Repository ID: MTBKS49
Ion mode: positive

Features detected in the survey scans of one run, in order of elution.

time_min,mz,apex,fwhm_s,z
16.39,793.578,4.3e1,6,-
16.39,955.612,3.4e1,6,-
16.40,780.560,1.4e2,8,1
16.40,541.392,1.2e2,4,1
16.40,788.617,9.5e1,5,1
16.40,756.556,5.2e1,8,-
16.40,554.515,4.9e1,5,-
16.41,501.362,1.1e2,7,1
16.41,716.570,9.5e1,9,1
16.41,461.323,6.8e1,4,-
16.41,865.469,5.7e1,5,-
16.41,717.585,4.7e1,6,-
16.41,646.268,4.3e1,4,-
16.41,854.477,4.2e1,5,1
16.41,953.603,3.5e1,4,-
16.41,900.537,1.3e2,5,-
16.41,860.498,9.2e1,4,1
16.41,905.495,8.0e1,5,-
16.41,820.477,7.6e1,5,-
16.41,654.277,6.8e1,7,-
16.41,906.511,3.9e1,6,-
16.41,688.272,3.4e1,4,-
16.42,825.423,4.8e1,6,-
16.43,744.587,1.0e2,7,1
16.44,149.023,4.1e1,4,-
16.44,821.472,3.7e1,5,-
16.44,758.570,3.7e1,6,-
16.45,190.959,3.6e1,7,-
16.46,700.559,1.2e2,6,1
16.46,609.058,5.7e1,4,-
16.46,749.535,5.3e1,7,-
16.46,103.958,4.5e1,37,-
16.46,705.525,4.1e1,5,-
16.47,695.269,3.6e1,5,-
16.47,705.510,3.5e1,5,-
16.48,611.301,5.5e1,4,-
16.48,808.564,4.2e1,4,-
16.49,808.554,4.3e1,3,-
16.49,630.286,4.1e1,4,-
16.49,657.529,3.8e1,6,-
